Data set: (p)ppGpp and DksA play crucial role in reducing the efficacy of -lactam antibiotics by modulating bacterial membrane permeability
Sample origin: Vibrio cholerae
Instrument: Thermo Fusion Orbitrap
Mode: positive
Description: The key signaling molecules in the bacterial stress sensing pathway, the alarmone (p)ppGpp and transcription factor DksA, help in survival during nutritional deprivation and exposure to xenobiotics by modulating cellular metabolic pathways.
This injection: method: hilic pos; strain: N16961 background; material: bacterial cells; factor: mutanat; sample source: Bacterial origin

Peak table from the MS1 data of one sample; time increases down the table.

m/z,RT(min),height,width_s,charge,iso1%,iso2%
316.187,3.08,2.5e4,7,-,-,-
357.326,3.08,2.3e4,10,-,-,-
223.053,3.08,2.1e4,17,-,-,-
111.981,3.08,2.0e4,12,-,-,-
534.291,3.08,1.2e4,30,-,-,-
223.062,3.08,1.2e4,14,-,-,-
368.241,3.08,8.5e3,25,-,-,-
135.036,3.08,8.1e3,17,-,-,-
111.978,3.08,7.0e3,17,-,-,-
118.123,3.08,6.0e3,30,-,-,-
372.244,3.11,7.3e4,7,1,33,-
484.254,3.11,6.7e4,116,-,-,-
680.480,3.11,3.0e4,44,-,-,-
205.118,3.11,2.3e4,7,-,-,-
306.166,3.11,2.2e4,7,-,-,-
334.176,3.11,2.2e4,12,-,-,-
360.213,3.11,2.0e4,12,-,-,-
536.165,3.11,1.8e4,130,-,-,-
130.050,3.11,1.4e4,9,-,-,-
387.322,3.11,1.3e4,14,-,-,-
385.343,3.11,1.2e4,14,-,-,-
684.203,3.11,1.2e4,108,1,66,-
318.300,3.11,1.2e4,9,-,-,-
94.040,3.11,9.8e3,17,-,-,-
69.045,3.11,8.5e3,17,-,-,-
291.228,3.14,7.7e4,7,-,-,-
189.087,3.14,6.1e4,7,-,-,-
95.024,3.14,5.3e4,21,-,-,-
214.253,3.14,4.4e4,9,-,-,-
298.116,3.14,3.0e4,10,-,-,-
139.915,3.14,2.7e4,14,-,-,-
228.232,3.14,2.3e4,12,-,-,-
415.102,3.14,1.9e4,26,-,-,-
336.071,3.14,1.8e4,25,-,-,-
151.003,3.14,1.3e4,17,-,-,-
334.982,3.14,1.3e4,10,-,-,-
560.774,3.14,1.0e4,7,-,-,-
225.936,3.14,8.1e3,9,-,-,-
392.941,3.14,8.1e3,7,-,-,-
480.281,3.14,7.4e3,12,-,-,-
342.264,3.14,5.3e3,14,-,-,-
112.065,3.16,4.1e4,12,-,-,-
167.082,3.16,3.3e4,7,-,-,-
270.243,3.16,3.2e4,7,-,-,-
297.872,3.16,2.6e4,10,-,-,-
299.869,3.16,2.6e4,12,-,-,-
372.093,3.16,2.5e4,9,-,-,-
94.065,3.16,2.5e4,359,-,-,-
244.115,3.16,2.3e4,18,-,-,-
303.166,3.16,2.3e4,9,-,-,-
223.939,3.16,2.2e4,10,-,-,-
371.804,3.16,2.2e4,9,-,-,-
287.780,3.16,2.2e4,9,-,-,-
207.965,3.16,2.1e4,10,-,-,-
112.367,3.16,1.9e4,21,-,-,-
558.777,3.16,1.6e4,7,-,-,-
663.454,3.16,1.6e4,137,-,-,-
223.982,3.16,1.5e4,19,-,-,-
222.211,3.16,1.4e4,19,-,-,-
81.053,3.16,1.2e4,188,-,-,-
484.556,3.16,1.2e4,9,-,-,-
375.799,3.16,1.0e4,7,-,-,-
271.806,3.16,9.5e3,9,-,-,-
556.275,3.16,8.9e3,146,-,-,-
503.695,3.16,7.3e3,9,-,-,-
381.217,3.16,7.3e3,32,-,-,-
84.044,3.16,6.7e3,10,-,-,-
340.685,3.16,6.6e3,9,-,-,-
100.076,3.16,6.6e3,28,-,-,-
112.123,3.16,6.4e3,14,-,-,-
510.328,3.16,6.2e3,30,-,-,-
81.045,3.16,5.4e3,32,-,-,-
300.202,3.16,5.2e3,24,-,-,-
245.076,3.19,8.6e4,14,1,10,-
187.962,3.19,8.5e4,17,-,-,-
246.243,3.19,5.2e4,16,-,-,-
262.758,3.19,4.4e4,12,-,-,-
260.761,3.19,4.0e4,10,-,-,-
225.098,3.19,3.7e4,17,-,-,-
171.988,3.19,3.5e4,14,-,-,-
336.691,3.19,3.3e4,10,-,-,-
112.036,3.19,3.2e4,12,-,-,-
281.259,3.19,2.3e4,7,-,-,-
213.847,3.19,2.2e4,19,-,-,-
328.321,3.19,2.1e4,7,-,-,-
357.828,3.19,2.0e4,9,-,-,-
264.755,3.19,2.0e4,10,-,-,-
334.693,3.19,2.0e4,10,-,-,-
144.066,3.19,2.0e4,14,-,-,-
112.062,3.19,1.9e4,17,-,-,-
244.787,3.19,1.9e4,9,-,-,-
373.801,3.19,1.8e4,9,-,-,-
320.717,3.19,1.6e4,9,-,-,-
112.121,3.19,1.6e4,16,-,-,-
289.777,3.19,1.6e4,9,-,-,-
189.960,3.19,1.6e4,16,-,-,-
256.264,3.19,1.5e4,16,-,-,-
363.710,3.19,1.4e4,9,-,-,-
521.667,3.19,1.4e4,9,-,-,-
486.553,3.19,1.3e4,9,-,-,-
